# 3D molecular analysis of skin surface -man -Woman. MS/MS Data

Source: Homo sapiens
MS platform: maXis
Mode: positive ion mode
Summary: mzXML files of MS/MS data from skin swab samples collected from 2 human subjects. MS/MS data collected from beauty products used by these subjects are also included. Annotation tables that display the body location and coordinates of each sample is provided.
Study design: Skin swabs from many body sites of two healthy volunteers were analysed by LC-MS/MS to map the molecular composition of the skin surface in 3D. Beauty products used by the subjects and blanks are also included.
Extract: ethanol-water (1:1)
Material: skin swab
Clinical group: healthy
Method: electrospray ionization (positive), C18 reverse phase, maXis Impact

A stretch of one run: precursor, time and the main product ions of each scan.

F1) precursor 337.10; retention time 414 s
strong (>30%): 337.10
medium (5-30%): 83.61 87.05 99.06 168.21 223.08 225.17 226.20 233.02 240.22 258.22 260.70 263.13 288.16 294.19 335.22 337.22 337.27

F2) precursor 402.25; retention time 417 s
strong (>30%): 402.25
medium (5-30%): 125.92 187.69 195.75 226.95 269.95 291.12 292.96 293.16 296.07 297.09 317.22 320.19 336.35 368.24 381.33 399.32 400.31

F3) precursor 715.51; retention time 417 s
strong (>30%): 133.99 264.92 442.86 671.81 673.99 715.51
medium (5-30%): 226.95 247.07 309.18 316.99 332.96 398.75 441.90 461.25 625.83 631.90 641.32 715.59

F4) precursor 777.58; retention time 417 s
strong (>30%): 184.07 321.87 357.95 370.93 417.92 456.33 506.88 515.90 526.27 592.80 664.49 672.12 680.34 685.72 694.47 733.81 735.23 777.53

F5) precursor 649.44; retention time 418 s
strong (>30%): 649.45
medium (5-30%): 86.82 244.94 314.65 352.83 363.12 381.14 475.93 544.40 550.39 586.41 592.03 619.84 634.49 640.52 649.20 649.33 649.38

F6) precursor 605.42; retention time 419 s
strong (>30%): 605.42
medium (5-30%): 156.32 261.12 272.46 294.94 315.60 336.94 347.48 355.95 535.13 560.80 562.93 563.01 572.51 602.31 602.43 602.71 603.40

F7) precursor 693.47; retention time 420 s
strong (>30%): 693.47
medium (5-30%): 127.03 133.13 150.07 156.97 161.75 365.12 414.25 417.76 420.87 442.86 451.70 484.81 486.30 498.31 558.95 622.10 647.31

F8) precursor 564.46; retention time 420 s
strong (>30%): 561.39 562.40
medium (5-30%): 84.10 177.38 264.24 283.18 324.69 337.89 350.18 360.92 499.98 506.77 523.36 535.06 561.28 561.53 564.34 564.46

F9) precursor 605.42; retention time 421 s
strong (>30%): 605.42
medium (5-30%): 151.77 179.84 255.45 265.96 293.92 298.10 330.15 417.28 421.96 425.66 444.52 486.49 509.28 540.81 564.17 599.26 602.44

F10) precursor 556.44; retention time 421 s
strong (>30%): 216.93 288.91 451.48 539.40 556.52
medium (5-30%): 141.07 213.22 215.65 257.25 270.98 301.20 348.87 371.23 448.16 473.06 498.32 540.42 556.44

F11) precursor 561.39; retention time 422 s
strong (>30%): 561.40
medium (5-30%): 128.05 333.66 356.92 359.26 381.21 383.15 398.11 412.45 418.13 425.89 429.15 447.14 453.33 461.75 493.34 532.25 559.77

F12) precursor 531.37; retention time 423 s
strong (>30%): 531.39
medium (5-30%): 90.97 255.23 263.21 341.25 403.14 424.88 464.88 465.86 470.31 509.26 527.26 529.36 529.40 531.22 531.31 531.47 531.66

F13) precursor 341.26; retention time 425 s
strong (>30%): 341.27
medium (5-30%): 105.03 109.10 148.70 149.86 163.08 164.08 165.37 298.06 309.19 322.31
weak (<5%): 190.91 230.46 232.40 253.36 267.85 337.96 340.88

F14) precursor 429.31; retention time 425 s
strong (>30%): 429.32
medium (5-30%): 98.99 102.37 180.47 182.31 185.58 257.06 269.53 294.95 310.94 311.30 312.18 377.44 392.32 400.61 422.05 427.10 427.30

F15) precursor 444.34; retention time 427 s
strong (>30%): 135.05 281.17 325.31 379.21 392.55 429.38 441.19 442.18 442.73 444.34
medium (5-30%): 110.91 344.93 442.38

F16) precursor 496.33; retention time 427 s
strong (>30%): 493.28 493.80 496.33
medium (5-30%): 133.72 205.95 211.20 233.08 244.16 291.38 354.17 362.93 366.14 382.92 429.22 430.91 433.12 480.76 485.33

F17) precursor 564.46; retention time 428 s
strong (>30%): 564.46
medium (5-30%): 95.09 128.04 162.94 165.45 226.95 270.27 288.29 322.18 367.25 383.18 389.21 419.32 467.19 513.42 531.33 562.34 562.86

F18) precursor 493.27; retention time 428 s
strong (>30%): 377.02 383.19 460.97 477.15 490.32 493.23 493.28
medium (5-30%): 189.05 220.92 249.96 290.22 293.15 325.15 355.94 382.30 415.24 424.88 472.88

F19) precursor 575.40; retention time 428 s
strong (>30%): 575.41
medium (5-30%): 149.05 204.00 259.07 261.14 263.13 315.30 325.16 338.12 351.10 365.13 376.24 435.87 455.23 502.23 509.30 530.19 553.65

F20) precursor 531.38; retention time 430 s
strong (>30%): 159.11 174.14 302.24 349.89 398.46 492.38 531.22 531.28 531.39
medium (5-30%): 198.99 332.91 335.29 387.29 433.29 462.15 513.47 513.99 518.27

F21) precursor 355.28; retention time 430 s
strong (>30%): 82.92 98.05 161.07 217.67 294.08 294.23 296.29 313.29 355.27
medium (5-30%): 136.11 202.87 233.07 290.28 297.88 298.82 331.31 353.26 353.29

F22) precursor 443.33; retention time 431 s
strong (>30%): 443.26 443.33
medium (5-30%): 90.17 95.80 158.97 159.83 211.23 235.15 255.24 306.88 309.99 332.96 341.10 362.15 362.92 384.02 441.34 443.38

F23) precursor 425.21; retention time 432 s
strong (>30%): 425.22
medium (5-30%): 136.08 158.94 158.96 190.96 298.87 305.85 322.92 354.23 365.20 377.12 386.17 387.90 391.32 405.27 425.26 425.29 425.35

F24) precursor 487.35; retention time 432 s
strong (>30%): 487.36
medium (5-30%): 108.09 282.01 304.81 331.93 350.81 396.23 416.27 416.87 423.27 432.36 451.30 465.13 478.31 485.32 487.03 487.21 487.29

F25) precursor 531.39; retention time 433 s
strong (>30%): 531.38
medium (5-30%): 228.08 264.05 277.17 311.29 313.02 359.84 361.20 405.18 410.98 428.88 434.65 458.41 465.22 468.37 492.15 502.32 531.30

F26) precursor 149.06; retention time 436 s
strong (>30%): 95.53 123.97 133.96 134.09 146.98 149.11
medium (5-30%): 122.10 125.53 147.06
weak (<5%): 103.32

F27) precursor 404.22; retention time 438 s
strong (>30%): 404.22
medium (5-30%): 139.01 143.59 227.10 230.92 283.27 343.82 361.22 386.19 404.16 404.40

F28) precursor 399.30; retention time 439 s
strong (>30%): 399.31
medium (5-30%): 128.42 149.22 189.47 259.14 264.96 300.68 343.81 353.89 396.98 397.25 397.30 397.33 399.07 399.36
weak (<5%): 313.39

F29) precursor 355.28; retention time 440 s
strong (>30%): 313.30 355.28
medium (5-30%): 90.47 129.07 161.13 175.15 217.89 288.92 320.70 331.29 332.29 332.32 334.13 336.29 339.23 353.32 355.08 355.15

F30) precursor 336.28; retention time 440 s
strong (>30%): 97.10 106.07 235.29 242.04 247.90 326.86 336.30

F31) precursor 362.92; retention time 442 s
strong (>30%): 116.39 148.59 158.96 226.95 251.04 263.13 294.94 295.09 302.74 329.27 336.89 349.15 360.37 363.22
medium (5-30%): 144.06

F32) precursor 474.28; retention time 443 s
strong (>30%): 135.71 148.93 204.42 217.19 238.14 471.35 474.28
medium (5-30%): 84.76 202.15 325.75 329.45 332.36 347.87 388.91 452.21 469.67 472.33
weak (<5%): 234.05

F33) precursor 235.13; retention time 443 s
strong (>30%): 184.90 193.12 232.59 235.13
medium (5-30%): 94.04 193.91 193.98 233.08

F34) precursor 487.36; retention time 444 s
strong (>30%): 233.07 281.07 423.78 485.10 485.12 485.35 487.36
medium (5-30%): 86.46 166.87 177.28 196.14 352.33 418.89 420.88 485.11 487.12 487.29

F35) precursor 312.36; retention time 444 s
strong (>30%): 149.03 153.17 283.43 312.27 312.36
medium (5-30%): 187.55 221.15 223.09 229.02 274.00
weak (<5%): 145.63

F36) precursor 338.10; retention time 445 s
strong (>30%): 196.70 200.56 204.96 225.11 247.24 263.51 269.94 298.98 321.31 323.21 338.11
medium (5-30%): 285.63

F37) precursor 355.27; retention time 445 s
strong (>30%): 331.30 332.31 355.28
medium (5-30%): 146.13 170.68 183.29 187.70 219.55 220.93 226.95 248.21 294.08 295.28 312.26 314.29 349.30 349.83 353.18

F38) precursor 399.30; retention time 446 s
strong (>30%): 399.31
medium (5-30%): 96.73 230.19 243.16 256.16 263.87 268.25 273.14 379.32 397.21 397.25 397.40 397.78 398.93 399.16
weak (<5%): 299.32

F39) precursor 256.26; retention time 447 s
strong (>30%): 256.26
medium (5-30%): 91.83 107.08 117.34 136.82 142.93 147.34 159.15 162.87 172.17 181.16 188.97 221.65 231.06 231.32 232.34 243.55 256.43

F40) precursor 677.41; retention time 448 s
strong (>30%): 278.90 347.63 365.14 377.87 389.23 443.25 565.85 616.38 675.45 677.16 677.43
medium (5-30%): 226.95 301.17 347.20 409.24 445.21 447.90 540.91

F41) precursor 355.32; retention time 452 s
strong (>30%): 199.04 253.29 264.89 270.08 295.28 310.30 313.29 314.29 322.75 331.30 348.33 353.08 353.30 355.24 355.32
medium (5-30%): 338.28 353.23 353.26

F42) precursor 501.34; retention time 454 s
strong (>30%): 226.96 501.34
medium (5-30%): 158.96 294.93 341.81 344.87 353.27 362.93 381.29 393.25 431.91 432.99 443.33 483.36 498.33 498.92 499.34 501.10

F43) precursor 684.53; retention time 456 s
strong (>30%): 128.96 249.78 283.84 336.92 353.26 354.28 355.28 366.14 387.34 482.84 589.28 592.79 618.82 636.03 651.08 668.43 682.47
medium (5-30%): 178.37

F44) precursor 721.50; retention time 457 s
strong (>30%): 721.50
medium (5-30%): 100.02 151.12 187.18 213.57 303.79 359.26 364.80 365.15 406.28 447.89 460.75 584.50 686.94 690.74 713.76 718.81 721.41

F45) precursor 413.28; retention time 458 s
strong (>30%): 214.94 247.17 262.74 320.85 392.76 411.30 413.05 413.29 413.37 413.41
medium (5-30%): 162.56 247.88 278.90 289.55 395.41 411.37 411.40

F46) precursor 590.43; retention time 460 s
strong (>30%): 125.77 233.10 235.09 298.31 299.32 303.90 310.30 374.29 395.89 430.91 435.91 438.22 475.17 484.94 536.40 588.50 590.43 590.63

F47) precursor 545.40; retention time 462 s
strong (>30%): 545.40
medium (5-30%): 156.07 177.11 235.15 247.50 263.12 295.88 298.92 366.13 381.29 498.48 506.15 507.98 512.27 517.84 522.94 545.12 545.32

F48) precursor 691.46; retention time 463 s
strong (>30%): 348.88 691.45
medium (5-30%): 286.88 287.96 288.00 341.83 352.89 443.19 505.37 509.25 521.35 625.75 640.47 646.72 647.85 676.28 677.51 691.37

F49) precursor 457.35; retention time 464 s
strong (>30%): 457.35
medium (5-30%): 114.10 223.22 296.33 307.82 360.99 361.18 362.00 362.96 366.87 368.56 413.26 414.26 417.22 439.34 442.96 453.52 457.44

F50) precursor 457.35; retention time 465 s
strong (>30%): 457.35
medium (5-30%): 173.00 226.63 251.75 261.06 325.12 339.55 352.76 384.16 434.61 457.21 457.28
weak (<5%): 123.04 348.70 397.08 455.29 457.18 457.42

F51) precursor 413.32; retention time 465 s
strong (>30%): 413.32
medium (5-30%): 115.29 129.56 149.82 262.91 265.18 267.80 282.13 299.37 331.22 340.48 356.39 379.36 409.13 413.22
weak (<5%): 250.41 411.45 413.62

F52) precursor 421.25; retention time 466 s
strong (>30%): 171.14 226.95 310.96 339.26 419.36 421.26
medium (5-30%): 131.06 131.67 164.27 288.92 301.51 331.33 349.18 421.14 421.19 421.36 421.49
weak (<5%): 132.08

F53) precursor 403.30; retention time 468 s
strong (>30%): 171.14
medium (5-30%): 110.78 123.37 129.09 145.90 157.08 159.20 172.14 267.17 342.31 358.31 390.92
weak (<5%): 107.06 193.26

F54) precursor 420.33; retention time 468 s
strong (>30%): 151.23 171.11 171.14 172.14 172.16 232.48 403.31
medium (5-30%): 171.41 364.03 376.95 387.50 418.38

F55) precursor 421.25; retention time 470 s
strong (>30%): 421.26
medium (5-30%): 153.06 159.49 171.14 189.86 216.93 227.12 266.83 271.92 273.44 288.92 309.13 310.21 323.21 353.27 418.85 419.26 421.19

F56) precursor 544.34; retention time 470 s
strong (>30%): 542.36 544.00 544.34 544.67
medium (5-30%): 188.09 235.12 252.88 262.14 294.49 305.17 337.12 512.82 519.31 536.68 541.40 542.33 542.34 542.68

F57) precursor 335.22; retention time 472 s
strong (>30%): 335.22
medium (5-30%): 83.53 121.10 149.07 153.13 223.09 234.87 235.94 280.18 283.27 288.63 290.27 291.89 301.29 314.28 333.17 334.99 335.26

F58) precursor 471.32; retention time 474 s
strong (>30%): 470.96 471.33
medium (5-30%): 143.10 188.47 190.80 235.13 296.89 336.93 396.81 435.21 439.05 443.97 444.70 468.29 468.51 469.29 469.34 471.65

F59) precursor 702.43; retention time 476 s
strong (>30%): 672.43 672.93 702.43
medium (5-30%): 115.84 226.95 320.86 365.13 418.26 430.92 548.54 566.89 659.30 673.43 680.42 683.43 698.99 699.49 700.72

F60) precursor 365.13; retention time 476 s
strong (>30%): 365.13
medium (5-30%): 133.82 145.10 153.44 153.81 168.30 196.24 226.95 243.10 282.40 286.12 289.83 324.31 333.06 353.52 363.18 363.22 365.22

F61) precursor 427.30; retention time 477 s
strong (>30%): 425.29 427.30
medium (5-30%): 85.20 220.93 223.61 226.95 265.79 278.85 295.30 298.27 343.23 425.22 425.34 427.47 427.65
weak (<5%): 269.07 296.88

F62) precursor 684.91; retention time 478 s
strong (>30%): 650.42 650.92 651.43 684.93
medium (5-30%): 205.10 278.88 305.11 325.08 353.29 405.98 407.13 612.39 651.49 651.90 680.91 682.50 682.74 685.02

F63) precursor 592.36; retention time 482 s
strong (>30%): 562.37 562.88 592.37
medium (5-30%): 184.89 227.20 240.10 344.84 414.33 551.36 560.99 563.36 574.02 581.87 589.40 589.68 590.34 590.72 592.44

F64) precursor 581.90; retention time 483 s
strong (>30%): 574.40 581.90
medium (5-30%): 202.79 226.94 232.63 276.16 332.65 379.94 395.32 536.01 547.47 556.67 561.95 568.27 571.78 573.40 579.42 581.60

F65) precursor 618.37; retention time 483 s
strong (>30%): 250.57 497.71 583.24 584.38 584.88 585.35 595.38 595.86 614.89 618.38 618.44
medium (5-30%): 212.09 263.13 337.11 582.28 586.88 611.31 615.39

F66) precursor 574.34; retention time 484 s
strong (>30%): 540.35 540.86 541.36
medium (5-30%): 199.13 216.93 226.95 261.15 293.96 428.36 504.32 541.86 551.35 570.88 571.37 571.99 572.84 574.37 574.55

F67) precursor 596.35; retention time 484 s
strong (>30%): 304.79 365.14 367.14 400.28 434.33 526.33 527.84 561.85 562.37 562.87 563.36 563.87 596.48
medium (5-30%): 259.91 263.13 459.91 567.44 571.06

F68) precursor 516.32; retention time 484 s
strong (>30%): 84.65 177.11 226.96 243.15 406.51 516.33 516.37
medium (5-30%): 106.56 210.13 246.92 278.21 388.29 397.27 405.86 459.29 498.57 505.59 507.84

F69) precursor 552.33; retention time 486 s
strong (>30%): 518.34 550.62
medium (5-30%): 135.98 210.12 240.23 270.24 317.06 337.10 454.21 518.85 519.34 526.81 528.66 532.28 536.50 540.94 548.67 552.65

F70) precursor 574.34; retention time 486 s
strong (>30%): 119.96 216.93 284.36 352.84 404.13 440.79 442.85 493.34 508.76 540.35 540.85 541.33 543.31 558.51 572.32 574.39 574.46 574.58

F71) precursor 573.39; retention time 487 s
strong (>30%): 573.40
medium (5-30%): 134.10 259.02 270.00 321.12 325.67 365.13 412.78 459.89 468.80 515.52 528.42 540.87 541.52 570.34 571.29 573.45 573.61

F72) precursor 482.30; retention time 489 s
strong (>30%): 194.85 326.79 359.19 362.23 373.22 416.86 452.31 452.80 480.25 482.30
medium (5-30%): 159.56 298.83 352.89 394.26 437.44 462.53 481.97 482.14

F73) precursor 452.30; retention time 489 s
strong (>30%): 452.30
weak (<5%): 143.09 206.02 210.62 232.12 285.28 382.14 428.74 441.11 441.31 441.81 444.24 448.32 450.30 452.10 452.22 452.37 452.62

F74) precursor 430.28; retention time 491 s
strong (>30%): 430.29
medium (5-30%): 113.14 177.56 180.90 198.23 224.58 226.95 294.94 295.93 307.17 362.93 367.34 388.28 419.29 426.94 428.31 428.73 430.22
